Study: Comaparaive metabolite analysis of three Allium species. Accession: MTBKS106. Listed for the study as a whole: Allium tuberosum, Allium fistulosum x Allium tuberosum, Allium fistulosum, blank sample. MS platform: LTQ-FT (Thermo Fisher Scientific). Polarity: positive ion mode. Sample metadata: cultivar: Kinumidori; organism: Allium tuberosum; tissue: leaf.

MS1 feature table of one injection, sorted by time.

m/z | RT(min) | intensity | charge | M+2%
382.029 | 39.65 | 2.4e4 | - | -
297.082 | 39.71 | 3.7e4 | - | -
894.422 | 39.71 | 2.8e4 | - | -
961.795 | 39.71 | 2.6e4 | - | -
612.168 | 39.71 | 2.0e4 | - | -
599.410 | 39.74 | 7.0e4 | 1 | -
1343.751 | 39.74 | 2.3e4 | - | -
264.090 | 39.74 | 2.2e4 | - | -
609.311 | 39.74 | 2.0e4 | - | -
463.137 | 39.74 | 2.0e4 | - | -
1344.083 | 39.74 | 2.0e4 | - | -
599.401 | 39.74 | 1.9e4 | - | -
583.415 | 39.77 | 1.9e4 | - | -
893.418 | 39.81 | 5.6e4 | - | -
478.293 | 39.81 | 5.5e4 | - | -
810.342 | 39.84 | 2.0e4 | 1 | -
469.354 | 39.87 | 5.5e4 | 1 | -
376.033 | 39.87 | 2.5e4 | - | -
489.037 | 39.90 | 2.3e4 | - | -
593.158 | 39.90 | 1.9e4 | - | -
253.086 | 39.94 | 4.0e4 | - | -
142.098 | 39.94 | 1.8e4 | - | -
784.586 | 39.94 | 1.6e4 | - | -
409.031 | 39.97 | 2.5e4 | - | -
540.939 | 39.97 | 2.5e4 | - | -
578.311 | 39.97 | 1.6e4 | - | -
520.340 | 40.03 | 1.1e5 | 1 | -
655.391 | 40.03 | 5.0e4 | - | -
810.937 | 40.03 | 4.4e4 | - | -
818.915 | 40.03 | 2.0e4 | - | -
142.097 | 40.09 | 1.9e4 | - | -
512.273 | 40.09 | 1.6e4 | - | -
812.419 | 40.12 | 2.2e4 | - | -
810.842 | 40.12 | 1.5e4 | - | -
1116.301 | 40.16 | 6.2e4 | - | -
1470.492 | 40.16 | 2.2e4 | - | -
264.090 | 40.16 | 1.7e4 | - | -
1103.323 | 40.19 | 8.6e4 | - | -
1116.050 | 40.19 | 5.7e4 | 2 | -
1469.426 | 40.19 | 5.0e4 | 3 | -
1116.802 | 40.19 | 4.1e4 | - | -
1102.572 | 40.23 | 1.1e5 | 2 | -
236.184 | 40.23 | 7.1e4 | - | -
904.027 | 40.23 | 4.8e4 | - | -
308.001 | 40.23 | 3.1e4 | - | -
1129.781 | 40.23 | 3.1e4 | - | -
1487.398 | 40.23 | 2.5e4 | 3 | -
359.745 | 40.23 | 1.8e4 | - | -
1487.666 | 40.23 | 1.7e4 | - | -
1103.292 | 40.23 | 1.6e4 | - | -
540.938 | 40.23 | 1.5e4 | - | -
1102.321 | 40.26 | 6.5e4 | - | -
1469.694 | 40.26 | 4.0e4 | 3 | -
1102.790 | 40.26 | 2.8e4 | - | -
904.228 | 40.26 | 2.6e4 | - | -
378.024 | 40.26 | 2.3e4 | - | -
1130.032 | 40.26 | 2.2e4 | - | -
1102.538 | 40.26 | 2.1e4 | 2 | -
215.849 | 40.26 | 1.9e4 | - | -
380.023 | 40.26 | 1.6e4 | - | -
615.405 | 40.30 | 4.3e4 | - | -
269.812 | 40.30 | 1.9e4 | - | -
539.147 | 40.30 | 1.6e4 | - | -
1116.266 | 40.30 | 1.5e4 | - | -
1343.750 | 40.34 | 4.9e4 | 3 | -
539.628 | 40.34 | 1.6e4 | - | -
1343.416 | 40.37 | 5.8e4 | 1 | -
1021.545 | 40.37 | 2.6e4 | - | -
378.028 | 40.37 | 2.5e4 | - | -
903.826 | 40.37 | 1.5e4 | - | -
224.012 | 40.41 | 5.3e4 | - | -
810.382 | 40.41 | 3.7e4 | - | -
249.206 | 40.41 | 3.4e4 | - | -
616.408 | 40.41 | 2.3e4 | - | -
376.032 | 40.44 | 3.6e4 | - | -
1495.677 | 40.44 | 1.7e4 | - | -
378.040 | 40.47 | 4.2e4 | 1 | -
540.605 | 40.47 | 2.5e4 | - | -
390.112 | 40.50 | 9.3e4 | - | -
667.178 | 40.50 | 1.8e4 | - | -
224.012 | 40.54 | 5.1e4 | - | -
961.794 | 40.54 | 2.9e4 | - | -
463.137 | 40.54 | 1.8e4 | - | -
962.797 | 40.60 | 3.1e4 | - | -
609.240 | 40.60 | 2.2e4 | - | -
1143.006 | 40.60 | 2.1e4 | - | -
839.481 | 40.60 | 1.9e4 | - | -
630.192 | 40.60 | 1.9e4 | - | -
856.525 | 40.60 | 1.7e4 | - | -
297.082 | 40.63 | 3.3e4 | - | -
818.415 | 40.63 | 2.1e4 | - | -
558.586 | 40.63 | 2.1e4 | - | -
539.622 | 40.67 | 2.2e4 | - | -
784.587 | 40.73 | 1.7e4 | - | -
236.184 | 40.76 | 8.3e4 | - | -
446.253 | 40.76 | 6.0e4 | - | -
378.040 | 40.76 | 4.7e4 | 1 | -
297.083 | 40.76 | 3.5e4 | - | -
538.149 | 40.76 | 3.1e4 | - | -
299.149 | 40.76 | 2.4e4 | - | -
378.023 | 40.76 | 2.0e4 | - | -
389.121 | 40.76 | 1.6e4 | - | -
846.445 | 40.79 | 9.0e4 | 1 | -
649.386 | 40.79 | 8.0e4 | 1 | -
296.609 | 40.79 | 5.8e4 | - | -
794.238 | 40.79 | 4.4e4 | - | -
556.164 | 40.79 | 3.5e4 | - | -
1017.521 | 40.79 | 3.0e4 | - | -
516.296 | 40.79 | 2.9e4 | - | -
338.109 | 40.79 | 2.7e4 | - | -
515.137 | 40.79 | 2.6e4 | - | -
463.123 | 40.79 | 2.4e4 | - | -
142.098 | 40.79 | 2.0e4 | - | -
380.026 | 40.79 | 1.5e4 | - | -
446.255 | 40.82 | 8.8e4 | - | -
469.354 | 40.82 | 5.2e4 | 1 | -
1023.460 | 40.82 | 4.3e4 | 1 | -
415.217 | 40.82 | 3.8e4 | - | -
378.028 | 40.82 | 2.8e4 | - | -
760.577 | 40.82 | 2.5e4 | - | -
460.271 | 40.82 | 2.3e4 | - | -
540.938 | 40.82 | 2.0e4 | - | -
315.089 | 40.85 | 4.5e4 | - | -
492.227 | 40.85 | 4.3e4 | - | -
318.090 | 40.85 | 2.0e4 | - | -
1139.656 | 40.88 | 6.3e4 | - | -
497.319 | 40.88 | 4.9e4 | 1 | -
1067.576 | 40.88 | 3.6e4 | 2 | -
799.441 | 40.91 | 1.0e5 | 2 | -
285.124 | 40.91 | 9.7e4 | - | -
497.305 | 40.91 | 9.3e4 | - | -
615.248 | 40.91 | 9.0e4 | - | -
1123.682 | 40.91 | 8.9e4 | 1 | 25
1011.630 | 40.91 | 4.7e4 | - | -
614.239 | 40.91 | 4.1e4 | 1 | -
534.296 | 40.91 | 3.5e4 | - | -
537.304 | 40.91 | 3.0e4 | - | -
568.234 | 40.91 | 2.5e4 | - | -
829.410 | 40.91 | 2.2e4 | - | -
280.248 | 40.91 | 1.8e4 | - | -
611.157 | 40.91 | 1.6e4 | - | -
1123.598 | 40.94 | 9.6e4 | 1 | 25
305.638 | 40.94 | 7.2e4 | - | -
1057.600 | 40.94 | 5.3e4 | - | -
1046.667 | 40.94 | 4.8e4 | - | -
376.032 | 40.94 | 4.0e4 | - | -
382.030 | 40.94 | 3.2e4 | - | -
1185.423 | 40.94 | 3.0e4 | - | -
542.274 | 40.94 | 2.9e4 | - | -
1185.174 | 40.94 | 2.5e4 | - | -
585.375 | 40.94 | 2.0e4 | - | -
497.325 | 40.94 | 1.8e4 | - | -
599.392 | 40.94 | 1.7e4 | - | -
515.336 | 40.97 | 2.8e4 | - | -
1495.672 | 40.97 | 2.0e4 | - | -
1132.742 | 41.00 | 4.2e4 | - | -
810.902 | 41.07 | 7.7e4 | - | -
512.274 | 41.07 | 2.0e4 | - | -
236.184 | 41.10 | 8.6e4 | - | -
489.037 | 41.10 | 2.7e4 | - | -
962.297 | 41.13 | 6.7e4 | - | -
469.354 | 41.13 | 5.8e4 | - | -
1470.766 | 41.13 | 2.0e4 | - | -
818.915 | 41.13 | 1.9e4 | - | -
359.748 | 41.17 | 1.9e4 | - | -
269.811 | 41.17 | 1.8e4 | - | -
537.142 | 41.17 | 1.7e4 | - | -
359.741 | 41.17 | 1.6e4 | - | -
1057.347 | 41.20 | 7.1e4 | - | -
376.031 | 41.20 | 3.1e4 | - | -
963.048 | 41.20 | 2.1e4 | - | -
389.116 | 41.24 | 3.1e4 | - | -
389.105 | 41.24 | 2.1e4 | - | -
1408.730 | 41.24 | 1.8e4 | - | -
390.112 | 41.27 | 1.0e5 | - | -
1408.124 | 41.27 | 7.3e4 | - | -
224.012 | 41.27 | 4.8e4 | - | -
1070.325 | 41.27 | 3.1e4 | - | -
1057.064 | 41.27 | 3.0e4 | - | -
317.095 | 41.27 | 2.1e4 | - | -
1408.792 | 41.31 | 8.1e4 | 1 | -
235.183 | 41.31 | 4.9e4 | - | -
856.260 | 41.31 | 3.3e4 | - | -
380.024 | 41.34 | 1.6e4 | - | -
962.799 | 41.38 | 4.5e4 | - | -
378.040 | 41.38 | 4.5e4 | - | -
856.460 | 41.38 | 4.1e4 | - | -
463.124 | 41.38 | 2.1e4 | - | -
782.571 | 41.38 | 1.5e4 | - | -
962.046 | 41.41 | 5.0e4 | 2 | -
609.312 | 41.41 | 1.6e4 | - | -
1409.127 | 41.44 | 6.6e4 | - | -
1407.790 | 41.44 | 2.8e4 | - | -
391.109 | 41.47 | 5.9e4 | - | -
315.089 | 41.47 | 4.9e4 | 1 | 26
378.028 | 41.47 | 2.9e4 | - | -
1056.093 | 41.50 | 8.0e4 | - | -
249.206 | 41.50 | 3.9e4 | - | -
610.296 | 41.50 | 3.4e4 | - | -
1056.878 | 41.50 | 1.6e4 | - | -
